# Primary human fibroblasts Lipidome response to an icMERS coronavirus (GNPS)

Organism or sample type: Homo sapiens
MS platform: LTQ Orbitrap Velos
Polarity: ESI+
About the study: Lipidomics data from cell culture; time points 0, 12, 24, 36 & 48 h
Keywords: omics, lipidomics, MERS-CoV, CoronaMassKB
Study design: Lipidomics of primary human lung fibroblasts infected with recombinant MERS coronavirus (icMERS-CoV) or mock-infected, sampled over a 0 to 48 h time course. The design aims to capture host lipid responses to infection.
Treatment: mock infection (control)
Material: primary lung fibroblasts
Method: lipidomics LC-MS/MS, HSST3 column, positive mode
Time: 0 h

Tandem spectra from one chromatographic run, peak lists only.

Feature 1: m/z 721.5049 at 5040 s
{(557.406,16%), (595.420,66%), (636.247,18%), (660.903,45%), (661.721,21%), (663.519,18%), (685.771,15%), (702.687,29%), (703.678,100%), (704.655,39%)}

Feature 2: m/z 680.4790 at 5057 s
{(593.615,12%), (595.383,14%), (620.643,32%), (622.732,17%), (624.488,39%), (644.721,12%), (645.669,19%), (661.870,12%), (662.551,100%), (663.623,55%)}

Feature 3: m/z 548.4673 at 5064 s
{(106.895,65%), (120.995,100%), (133.959,59%), (163.145,59%), (310.942,63%), (323.806,59%), (349.707,70%), (484.013,57%), (487.915,58%), (543.954,58%)}

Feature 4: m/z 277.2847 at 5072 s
{(132.078,32%), (146.090,100%), (203.186,3%), (217.159,4%), (235.228,6%), (259.194,11%)}

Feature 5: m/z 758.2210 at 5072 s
{(149.044,24%), (184.073,100%), (221.083,15%), (225.042,13%), (281.050,21%), (299.061,35%), (341.017,15%), (355.068,13%), (359.027,25%), (415.035,13%)}

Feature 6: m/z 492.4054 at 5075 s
{(343.241,14%), (404.352,12%), (431.176,9%), (432.419,16%), (433.329,11%), (434.267,22%), (447.460,30%), (456.455,10%), (474.453,100%), (475.403,50%)}

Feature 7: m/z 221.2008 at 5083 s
{(160.926,2%), (165.054,1%), (179.106,1%), (192.162,1%), (193.122,1%), (221.200,100%)}

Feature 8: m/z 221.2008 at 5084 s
{(118.151,21%), (163.105,27%), (164.192,8%), (165.112,32%), (175.221,20%), (179.085,15%), (193.181,10%), (203.139,100%), (204.118,10%), (205.050,9%)}

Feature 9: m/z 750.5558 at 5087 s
{(364.298,25%), (387.126,16%), (390.348,37%), (626.619,23%), (665.386,13%), (690.639,13%), (692.655,15%), (716.224,16%), (732.623,100%), (733.659,33%)}

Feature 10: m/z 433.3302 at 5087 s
{(98.984,100%), (208.952,20%), (210.949,24%), (320.919,3%), (322.916,3%)}

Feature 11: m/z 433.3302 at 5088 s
{(127.151,17%), (141.141,15%), (210.951,11%), (275.147,37%), (289.222,29%), (318.967,9%), (320.910,100%), (322.917,64%), (415.352,29%), (416.289,19%)}

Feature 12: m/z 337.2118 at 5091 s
{(139.173,10%), (193.234,8%), (209.239,8%), (225.242,8%), (239.231,9%), (279.270,9%), (293.321,8%), (295.201,16%), (319.298,100%), (320.247,10%)}

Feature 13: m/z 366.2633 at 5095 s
{(264.332,6%), (281.056,9%), (292.338,7%), (304.149,7%), (306.246,9%), (308.276,14%), (322.338,7%), (324.243,14%), (348.346,100%), (349.343,32%)}

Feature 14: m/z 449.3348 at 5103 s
{(141.169,71%), (142.174,41%), (289.086,31%), (290.226,88%), (291.138,100%), (308.285,36%), (309.287,28%), (389.403,25%), (391.392,16%), (432.404,19%)}

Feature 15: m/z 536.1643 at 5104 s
{(149.044,44%), (167.055,12%), (221.083,10%), (223.063,10%), (281.050,60%), (299.061,100%), (344.975,14%), (359.027,17%), (415.035,57%), (476.869,17%)}

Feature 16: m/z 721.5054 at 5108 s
{(91.979,5%), (184.073,100%), (237.105,6%), (317.199,6%), (469.176,7%), (480.659,7%), (504.861,7%), (595.333,8%), (684.747,6%)}

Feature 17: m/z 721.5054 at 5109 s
{(572.152,29%), (595.412,96%), (659.503,33%), (661.230,39%), (663.758,30%), (685.690,55%), (702.870,59%), (703.666,100%), (704.436,79%), (705.606,36%)}

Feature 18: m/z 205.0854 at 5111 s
{(95.069,15%), (109.146,15%), (135.132,14%), (147.166,33%), (149.021,100%), (163.183,21%), (164.014,12%), (175.122,10%), (177.206,18%), (187.943,12%)}

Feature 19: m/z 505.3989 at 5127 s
{(281.190,10%), (283.079,8%), (417.441,11%), (421.321,7%), (445.434,20%), (447.391,12%), (487.449,100%), (488.340,20%), (489.240,6%), (496.918,10%)}

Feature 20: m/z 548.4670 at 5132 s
{(461.268,11%), (475.525,70%), (487.439,12%), (488.481,18%), (489.305,18%), (490.491,14%), (512.425,13%), (530.485,100%), (531.401,90%), (539.787,24%)}

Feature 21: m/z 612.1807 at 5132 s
{(149.044,14%), (221.083,20%), (239.094,14%), (285.009,10%), (299.061,13%), (301.058,12%), (355.068,61%), (356.069,36%), (357.066,100%), (417.034,12%)}

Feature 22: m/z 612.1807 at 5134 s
{(283.197,5%), (355.128,52%), (356.119,36%), (357.117,100%), (371.264,3%), (373.248,8%), (579.328,10%), (593.804,5%), (594.598,6%), (595.426,18%)}

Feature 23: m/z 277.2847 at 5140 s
{(132.107,31%), (146.115,100%), (146.969,3%), (203.146,4%), (235.271,4%), (259.151,11%)}

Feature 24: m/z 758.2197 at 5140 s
{(149.044,27%), (184.073,100%), (221.083,14%), (225.042,11%), (281.050,21%), (299.061,41%), (341.017,14%), (355.069,16%), (359.027,30%), (415.036,15%)}

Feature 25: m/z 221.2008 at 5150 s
{(160.926,1%), (165.053,1%), (179.106,1%), (192.161,1%), (193.121,1%), (221.200,100%)}

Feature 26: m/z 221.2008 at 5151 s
{(125.138,6%), (147.161,8%), (151.144,7%), (161.184,20%), (165.117,18%), (175.139,46%), (179.202,22%), (193.105,6%), (203.129,100%), (204.159,13%)}

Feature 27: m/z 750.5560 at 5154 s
{(364.303,35%), (390.311,31%), (626.738,54%), (665.481,17%), (676.638,14%), (687.795,16%), (690.675,23%), (732.085,12%), (732.804,100%), (733.757,29%)}

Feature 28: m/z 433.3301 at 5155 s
{(98.984,100%), (208.952,18%), (210.949,25%), (320.917,4%), (322.915,3%)}

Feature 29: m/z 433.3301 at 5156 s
{(127.145,15%), (141.087,13%), (275.143,31%), (289.243,29%), (293.224,13%), (318.971,18%), (320.978,100%), (322.986,81%), (415.380,34%), (416.341,20%)}

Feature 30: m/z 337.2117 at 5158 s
{(179.083,5%), (201.212,5%), (238.239,5%), (249.274,5%), (271.269,5%), (277.220,12%), (281.272,5%), (309.334,9%), (319.263,100%), (320.278,6%)}

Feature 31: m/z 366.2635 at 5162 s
{(170.217,9%), (239.292,9%), (306.192,15%), (307.026,12%), (309.260,12%), (322.888,10%), (330.273,14%), (331.316,7%), (348.326,100%), (349.386,58%)}

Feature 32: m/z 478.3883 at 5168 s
{(97.101,4%), (109.101,9%), (123.116,5%), (167.993,11%), (263.899,5%), (281.916,7%), (304.903,15%), (322.914,31%), (360.837,33%), (419.851,100%)}

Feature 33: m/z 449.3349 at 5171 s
{(141.043,43%), (142.058,39%), (289.146,21%), (290.206,98%), (291.148,81%), (309.196,29%), (389.390,26%), (431.342,100%), (432.371,37%), (433.204,31%)}

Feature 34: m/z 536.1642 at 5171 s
{(149.044,45%), (167.055,13%), (221.083,10%), (223.063,10%), (281.050,60%), (299.061,100%), (344.975,14%), (359.027,15%), (415.035,57%), (476.869,17%)}

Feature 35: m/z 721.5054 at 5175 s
{(106.892,7%), (122.006,6%), (184.072,100%), (459.126,7%), (581.949,5%), (595.339,7%), (613.941,6%), (631.283,6%), (638.320,6%), (660.011,6%)}

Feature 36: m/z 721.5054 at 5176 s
{(184.091,26%), (595.463,27%), (606.843,21%), (647.569,20%), (661.637,55%), (663.313,20%), (685.884,24%), (702.927,39%), (703.807,100%), (704.773,30%)}

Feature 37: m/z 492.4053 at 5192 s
{(343.341,19%), (403.945,16%), (419.382,16%), (431.748,23%), (433.460,42%), (434.252,30%), (446.672,14%), (447.523,100%), (475.521,56%), (484.199,16%)}

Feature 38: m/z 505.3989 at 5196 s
{(281.095,10%), (283.087,17%), (417.165,11%), (419.855,10%), (420.950,15%), (445.312,27%), (470.252,9%), (487.406,100%), (488.475,17%), (496.983,19%)}

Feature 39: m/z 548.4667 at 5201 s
{(306.095,9%), (461.355,11%), (463.305,10%), (471.340,14%), (475.493,57%), (489.276,25%), (490.283,18%), (530.503,99%), (531.477,100%), (539.164,9%)}

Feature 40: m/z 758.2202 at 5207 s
{(149.044,29%), (184.073,100%), (221.083,13%), (225.042,12%), (281.050,23%), (299.061,39%), (341.017,13%), (355.069,14%), (359.027,28%), (415.035,17%)}

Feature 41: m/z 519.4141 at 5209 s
{(387.341,7%), (431.528,9%), (445.380,9%), (459.473,20%), (461.290,7%), (475.362,7%), (484.487,10%), (501.507,100%), (502.499,22%), (503.253,13%)}

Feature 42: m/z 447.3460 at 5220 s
{(99.087,12%), (141.123,54%), (149.036,3%), (289.148,100%), (307.203,32%), (431.240,7%)}

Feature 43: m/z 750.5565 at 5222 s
{(364.318,58%), (387.253,32%), (390.408,22%), (626.780,46%), (665.384,16%), (690.873,24%), (691.946,26%), (715.384,43%), (732.786,100%), (733.604,36%)}

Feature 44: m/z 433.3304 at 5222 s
{(98.984,100%), (208.952,19%), (210.949,26%), (212.946,3%), (320.918,4%), (433.333,3%)}

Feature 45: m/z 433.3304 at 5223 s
{(141.135,12%), (210.925,10%), (275.218,24%), (289.155,23%), (293.206,7%), (318.944,9%), (320.925,100%), (322.914,65%), (415.463,20%), (416.408,20%)}

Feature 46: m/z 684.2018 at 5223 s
{(149.044,44%), (221.083,35%), (225.042,42%), (239.094,22%), (285.009,32%), (299.061,21%), (341.016,47%), (355.069,28%), (359.027,100%), (552.606,97%)}

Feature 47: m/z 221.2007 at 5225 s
{(160.926,2%), (165.054,1%), (221.200,100%)}

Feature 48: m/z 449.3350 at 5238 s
{(141.064,56%), (142.142,48%), (289.264,31%), (290.206,73%), (291.251,57%), (308.268,29%), (309.293,20%), (431.423,100%), (432.373,20%), (433.222,29%)}

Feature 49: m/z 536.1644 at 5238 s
{(149.044,43%), (167.055,14%), (221.083,9%), (223.063,9%), (281.050,63%), (299.061,100%), (344.975,14%), (359.027,16%), (415.035,58%), (476.868,19%)}

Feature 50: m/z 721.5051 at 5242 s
{(595.438,55%), (643.974,18%), (647.469,24%), (661.510,78%), (677.701,20%), (685.991,22%), (703.196,52%), (703.797,100%), (704.668,45%), (705.473,22%)}

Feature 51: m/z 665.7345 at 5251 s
{(552.339,5%), (553.509,12%), (607.541,4%), (608.544,24%), (609.487,100%), (610.300,6%), (630.700,10%), (647.023,20%), (647.835,38%), (648.737,18%)}

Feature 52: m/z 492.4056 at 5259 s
{(405.352,15%), (432.361,30%), (433.244,25%), (434.382,30%), (446.212,15%), (447.418,56%), (448.316,18%), (457.418,23%), (474.384,100%), (475.378,55%)}

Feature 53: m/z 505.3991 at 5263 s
{(283.084,12%), (403.479,9%), (412.464,10%), (417.349,30%), (445.329,31%), (447.295,19%), (469.532,15%), (487.489,100%), (488.274,27%), (497.013,20%)}

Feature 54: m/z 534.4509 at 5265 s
{(385.350,16%), (417.161,10%), (474.199,19%), (475.138,51%), (476.372,22%), (490.425,13%), (492.350,15%), (499.573,10%), (516.447,100%), (517.488,100%)}

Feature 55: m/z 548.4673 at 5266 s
{(121.859,86%), (169.118,87%), (181.183,86%), (226.028,92%), (263.718,100%), (294.205,92%), (304.932,95%), (452.538,97%)}

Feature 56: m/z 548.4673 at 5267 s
{(306.129,10%), (379.263,9%), (436.476,11%), (475.526,61%), (488.524,25%), (489.373,11%), (490.454,19%), (512.539,10%), (530.548,93%), (531.508,100%)}

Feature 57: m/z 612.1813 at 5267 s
{(149.044,12%), (221.083,18%), (223.079,9%), (239.094,13%), (299.061,12%), (301.058,10%), (355.068,57%), (356.069,36%), (357.066,100%), (417.033,10%)}

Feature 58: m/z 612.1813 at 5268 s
{(281.138,4%), (283.076,6%), (355.105,56%), (356.092,40%), (357.113,100%), (527.313,4%), (579.306,9%), (593.857,6%), (594.758,10%), (595.543,11%)}

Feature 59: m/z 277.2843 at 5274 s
{(132.069,35%), (146.081,100%), (203.156,7%), (221.214,4%), (235.098,5%), (259.186,13%), (260.147,4%)}

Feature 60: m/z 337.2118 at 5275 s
{(179.157,7%), (249.257,6%), (279.144,12%), (281.300,8%), (291.206,5%), (293.141,9%), (295.244,8%), (301.313,10%), (319.286,100%), (320.317,17%)}

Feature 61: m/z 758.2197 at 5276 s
{(149.044,20%), (184.073,100%), (221.083,14%), (281.050,27%), (299.061,47%), (341.017,15%), (355.068,22%), (359.027,30%), (415.035,27%), (429.087,13%)}

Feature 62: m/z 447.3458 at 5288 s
{(85.103,10%), (99.057,11%), (141.058,56%), (149.001,5%), (289.098,100%), (307.196,29%), (431.138,6%)}

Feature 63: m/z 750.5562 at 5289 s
{(364.410,35%), (387.275,29%), (626.732,30%), (665.415,14%), (666.125,26%), (690.501,18%), (692.464,26%), (714.551,22%), (732.795,100%), (733.579,21%)}

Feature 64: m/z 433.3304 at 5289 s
{(98.984,100%), (208.952,20%), (210.949,27%), (212.946,4%), (320.918,4%)}

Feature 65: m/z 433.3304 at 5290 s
{(141.066,10%), (210.937,9%), (275.120,22%), (289.124,20%), (318.972,12%), (320.873,100%), (321.929,8%), (322.899,69%), (415.324,18%), (416.260,10%)}

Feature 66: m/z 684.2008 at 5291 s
{(149.044,47%), (221.083,35%), (225.042,39%), (239.094,22%), (285.008,40%), (299.060,23%), (341.016,48%), (355.068,29%), (359.027,100%), (552.605,90%)}

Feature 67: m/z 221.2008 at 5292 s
{(160.926,1%), (165.054,1%), (193.121,1%), (221.200,100%)}

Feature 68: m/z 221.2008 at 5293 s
{(123.163,10%), (133.150,8%), (151.177,9%), (161.125,14%), (165.103,38%), (175.211,21%), (179.217,19%), (193.192,14%), (203.197,100%), (204.197,30%)}

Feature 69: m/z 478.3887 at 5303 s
{(109.102,6%), (136.906,4%), (167.993,10%), (222.023,4%), (263.902,6%), (304.903,9%), (322.913,29%), (360.837,37%), (418.855,5%), (419.852,100%)}

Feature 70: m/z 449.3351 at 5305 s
{(141.113,28%), (142.083,20%), (289.092,18%), (290.179,61%), (291.232,59%), (308.204,19%), (309.169,22%), (389.327,34%), (431.365,100%), (433.169,16%)}

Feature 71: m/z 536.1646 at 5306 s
{(149.044,44%), (167.055,13%), (221.084,9%), (281.051,58%), (299.061,100%), (344.975,13%), (359.028,14%), (415.036,55%), (417.856,9%), (476.869,18%)}

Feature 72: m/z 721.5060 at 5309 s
{(356.804,24%), (595.452,21%), (636.230,27%), (659.752,22%), (661.591,52%), (662.350,24%), (663.677,21%), (703.003,41%), (703.756,100%), (704.715,69%)}

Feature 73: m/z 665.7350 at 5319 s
{(552.454,6%), (553.414,15%), (607.683,6%), (608.515,28%), (609.476,100%), (610.498,7%), (630.636,7%), (646.886,15%), (647.793,43%), (648.802,23%)}

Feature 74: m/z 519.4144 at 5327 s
{(281.157,10%), (445.322,8%), (459.535,17%), (461.403,12%), (473.550,8%), (483.556,10%), (485.443,8%), (501.509,100%), (502.496,26%), (503.292,11%)}

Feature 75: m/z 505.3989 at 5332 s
{(283.148,13%), (417.294,18%), (431.368,14%), (445.452,12%), (447.344,18%), (449.294,9%), (461.420,8%), (487.557,100%), (488.557,20%), (497.239,21%)}

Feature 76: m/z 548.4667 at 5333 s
{(95.085,62%), (106.889,100%), (109.101,69%), (120.995,87%), (132.118,67%), (213.246,59%), (267.815,61%), (370.240,68%), (423.442,56%), (505.431,68%)}

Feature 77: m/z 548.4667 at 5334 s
{(404.802,10%), (471.398,12%), (475.422,73%), (488.351,18%), (490.474,23%), (491.453,14%), (512.289,12%), (513.251,12%), (530.396,54%), (531.452,100%)}

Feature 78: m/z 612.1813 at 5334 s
{(149.044,13%), (221.083,25%), (239.094,13%), (285.008,10%), (299.061,13%), (301.058,13%), (355.068,60%), (356.069,40%), (357.066,100%), (417.033,15%)}

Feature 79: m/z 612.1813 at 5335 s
{(281.066,6%), (283.128,7%), (355.063,58%), (356.082,42%), (357.080,100%), (373.215,6%), (579.260,10%), (593.641,6%), (594.506,6%), (595.373,16%)}

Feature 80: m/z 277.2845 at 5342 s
{(132.080,35%), (146.165,100%), (203.054,4%), (221.130,5%), (235.172,4%), (259.281,13%)}

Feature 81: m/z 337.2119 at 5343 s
{(179.112,11%), (231.228,12%), (235.238,12%), (249.217,12%), (263.171,11%), (277.200,24%), (278.990,25%), (301.340,20%), (319.263,100%), (320.296,20%)}

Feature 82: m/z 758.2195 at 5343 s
{(149.044,19%), (184.072,100%), (221.083,14%), (281.050,24%), (299.061,44%), (341.016,13%), (355.068,20%), (359.027,27%), (415.035,24%), (429.087,12%)}

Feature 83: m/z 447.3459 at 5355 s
{(85.119,10%), (99.071,9%), (141.100,55%), (149.045,5%), (289.136,100%), (307.223,25%), (431.258,5%)}

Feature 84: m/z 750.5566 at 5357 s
{(364.283,70%), (387.246,25%), (390.389,43%), (626.655,79%), (665.506,31%), (690.598,27%), (691.786,33%), (714.738,25%), (732.627,100%), (733.636,53%)}

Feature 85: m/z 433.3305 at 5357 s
{(98.984,100%), (208.952,20%), (210.949,26%), (212.947,3%), (320.918,5%)}

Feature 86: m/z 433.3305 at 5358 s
{(127.031,15%), (141.087,23%), (211.027,14%), (275.125,35%), (289.255,28%), (320.966,100%), (321.915,10%), (322.985,78%), (415.433,24%), (416.439,18%)}

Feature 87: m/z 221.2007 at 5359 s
{(160.926,2%), (165.054,1%), (179.106,1%), (192.161,1%), (193.121,1%), (221.200,100%)}

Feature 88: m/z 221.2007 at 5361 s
{(99.019,5%), (108.009,4%), (150.161,6%), (151.110,6%), (165.165,13%), (175.134,6%), (179.180,36%), (185.123,4%), (203.163,100%), (204.182,12%)}

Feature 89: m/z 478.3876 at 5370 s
{(102.127,5%), (109.101,4%), (167.993,9%), (263.900,8%), (304.903,16%), (322.913,34%), (360.838,31%), (403.872,3%), (418.850,5%), (419.851,100%)}

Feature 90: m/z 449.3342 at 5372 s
{(106.894,67%), (109.101,77%), (123.116,95%), (133.102,59%), (140.856,50%), (149.022,100%), (150.026,89%), (188.180,56%), (337.231,56%), (431.161,55%)}

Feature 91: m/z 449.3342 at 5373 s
{(141.166,48%), (289.316,42%), (290.227,83%), (291.246,88%), (309.267,27%), (389.392,33%), (413.449,21%), (431.441,100%), (432.414,30%), (433.228,37%)}

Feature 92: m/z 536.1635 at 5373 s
{(149.044,43%), (167.055,12%), (221.083,9%), (223.063,9%), (281.050,60%), (299.061,100%), (344.975,14%), (359.027,16%), (415.035,56%), (476.868,18%)}

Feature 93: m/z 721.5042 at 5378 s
{(595.485,34%), (619.359,15%), (636.409,12%), (661.606,75%), (663.657,17%), (677.496,15%), (685.664,17%), (702.795,46%), (703.759,100%), (704.707,48%)}

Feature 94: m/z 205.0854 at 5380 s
{(109.102,19%), (121.101,32%), (135.117,31%), (149.132,22%), (159.116,28%), (163.113,16%), (187.111,15%), (205.085,100%)}

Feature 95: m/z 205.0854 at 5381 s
{(135.104,8%), (144.082,4%), (145.141,7%), (148.983,100%), (161.094,8%), (163.963,12%), (169.120,6%), (177.182,8%), (187.077,49%), (188.106,21%)}

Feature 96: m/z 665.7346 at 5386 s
{(311.326,4%), (553.442,14%), (607.438,4%), (608.571,28%), (609.460,100%), (610.518,6%), (630.679,11%), (646.897,21%), (647.848,31%), (648.865,17%)}

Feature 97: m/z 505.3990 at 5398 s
{(281.178,12%), (283.136,16%), (391.433,10%), (405.473,9%), (417.237,14%), (443.454,13%), (447.479,9%), (487.468,100%), (488.491,12%), (497.094,17%)}

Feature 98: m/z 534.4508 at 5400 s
{(385.237,19%), (447.177,14%), (449.254,12%), (474.439,24%), (476.412,18%), (492.709,16%), (498.558,10%), (499.519,21%), (516.704,100%), (517.544,61%)}

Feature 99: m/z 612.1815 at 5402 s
{(149.044,12%), (221.083,22%), (223.079,9%), (239.094,12%), (299.060,11%), (301.057,10%), (355.068,62%), (356.069,38%), (357.066,100%), (417.033,13%)}

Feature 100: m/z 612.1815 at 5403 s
{(283.125,6%), (355.127,57%), (356.130,42%), (357.114,100%), (357.761,6%), (371.114,5%), (373.257,7%), (579.260,9%), (594.673,10%), (595.527,12%)}
